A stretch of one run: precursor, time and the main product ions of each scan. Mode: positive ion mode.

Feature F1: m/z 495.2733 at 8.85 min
peak | m/z (Th) | rel. int.
---: | ---: | ---:
1 | 226.952 | 1.000
2 | 172.115 | 0.950
3 | 256.264 | 0.950
4 | 417.861 | 0.760
5 | 135.121 | 0.646
6 | 234.237 | 0.646
7 | 322.875 | 0.633
8 | 151.146 | 0.608
9 | 493.313 | 0.608
10 | 123.120 | 0.583

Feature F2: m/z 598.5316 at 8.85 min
peak | m/z (Th) | rel. int.
---: | ---: | ---:
1 | 256.264 | 1.000
2 | 257.270 | 0.362
3 | 263.130 | 0.356
4 | 390.319 | 0.328
5 | 121.108 | 0.316
6 | 571.290 | 0.316
7 | 312.323 | 0.294
8 | 108.084 | 0.288
9 | 226.954 | 0.277
10 | 564.318 | 0.266

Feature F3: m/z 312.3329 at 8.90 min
peak | m/z (Th) | rel. int.
---: | ---: | ---:
1 | 256.274 | 1.000
2 | 88.078 | 0.951
3 | 310.308 | 0.918
4 | 135.130 | 0.852
5 | 85.122 | 0.836
6 | 131.126 | 0.819
7 | 98.977 | 0.771
8 | 100.079 | 0.738
9 | 237.097 | 0.738
10 | 253.266 | 0.688

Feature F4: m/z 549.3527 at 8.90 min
peak | m/z (Th) | rel. int.
---: | ---: | ---:
1 | 490.315 | 1.000
2 | 547.313 | 0.975
3 | 547.421 | 0.898
4 | 168.079 | 0.885
5 | 218.915 | 0.808
6 | 547.276 | 0.808
7 | 445.409 | 0.795
8 | 225.077 | 0.782
9 | 226.078 | 0.782
10 | 437.211 | 0.744

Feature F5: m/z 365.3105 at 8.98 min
peak | m/z (Th) | rel. int.
---: | ---: | ---:
1 | 179.144 | 1.000
2 | 131.002 | 0.653
3 | 123.080 | 0.329
4 | 149.012 | 0.320
5 | 110.061 | 0.315
6 | 210.151 | 0.315
7 | 182.134 | 0.297
8 | 193.089 | 0.297
9 | 209.150 | 0.284
10 | 201.152 | 0.266

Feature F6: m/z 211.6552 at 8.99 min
peak | m/z (Th) | rel. int.
---: | ---: | ---:
1 | 139.115 | 1.000
2 | 134.103 | 0.513
3 | 151.152 | 0.437
4 | 153.072 | 0.412
5 | 171.070 | 0.412
6 | 159.122 | 0.403
7 | 148.121 | 0.395
8 | 149.131 | 0.395
9 | 127.004 | 0.378
10 | 157.122 | 0.370

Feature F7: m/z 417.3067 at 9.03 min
peak | m/z (Th) | rel. int.
---: | ---: | ---:
1 | 209.146 | 1.000
2 | 385.274 | 0.724
3 | 401.232 | 0.552
4 | 237.162 | 0.505
5 | 200.140 | 0.495
6 | 342.148 | 0.495
7 | 382.265 | 0.495
8 | 210.081 | 0.486
9 | 305.213 | 0.486
10 | 363.286 | 0.476

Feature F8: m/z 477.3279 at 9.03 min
peak | m/z (Th) | rel. int.
---: | ---: | ---:
1 | 153.055 | 1.000
2 | 365.191 | 0.510
3 | 475.302 | 0.476
4 | 475.412 | 0.461
5 | 474.391 | 0.413
6 | 367.316 | 0.403
7 | 439.143 | 0.384
8 | 365.299 | 0.330
9 | 415.357 | 0.320
10 | 475.381 | 0.311

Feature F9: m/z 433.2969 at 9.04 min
peak | m/z (Th) | rel. int.
---: | ---: | ---:
1 | 431.351 | 1.000
2 | 431.261 | 0.912
3 | 221.127 | 0.612
4 | 375.320 | 0.612
5 | 64.902 | 0.588
6 | 158.966 | 0.575
7 | 174.140 | 0.575
8 | 327.181 | 0.575
9 | 109.063 | 0.550
10 | 375.240 | 0.550

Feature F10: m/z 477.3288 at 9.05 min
peak | m/z (Th) | rel. int.
---: | ---: | ---:
1 | 365.305 | 1.000
2 | 475.334 | 0.837
3 | 253.066 | 0.791
4 | 433.259 | 0.771
5 | 475.385 | 0.673
6 | 109.102 | 0.608
7 | 367.316 | 0.503
8 | 365.189 | 0.438
9 | 366.308 | 0.438
10 | 237.116 | 0.418

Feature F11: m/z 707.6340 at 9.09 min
peak | m/z (Th) | rel. int.
---: | ---: | ---:
1 | 367.318 | 1.000
2 | 365.302 | 0.227
3 | 368.319 | 0.196
4 | 364.308 | 0.137
5 | 364.810 | 0.080
6 | 366.306 | 0.055
7 | 260.246 | 0.039
8 | 252.237 | 0.036
9 | 363.301 | 0.033
10 | 348.287 | 0.032

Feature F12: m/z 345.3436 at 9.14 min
peak | m/z (Th) | rel. int.
---: | ---: | ---:
1 | 223.117 | 1.000
2 | 121.105 | 0.962
3 | 172.957 | 0.962
4 | 136.113 | 0.849
5 | 184.112 | 0.812
6 | 173.130 | 0.792
7 | 252.908 | 0.792
8 | 261.128 | 0.773
9 | 133.024 | 0.755
10 | 191.074 | 0.717

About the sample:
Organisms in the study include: Acropora, Porites
Instrument: maXis
Preparation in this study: Tissue discs extracted in 70% methanol/30% water; Bruker maXis qTOF, water-acetonitrile gradient with 0.1% formic acid, 0.5 ml/min, positive mode data-dependent MS/MS.
Extract: 70% methanol
Material: coral or algae tissue disc
Setting: Vostok island
Method: maXis qTOF positive mode
Transect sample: E
Project: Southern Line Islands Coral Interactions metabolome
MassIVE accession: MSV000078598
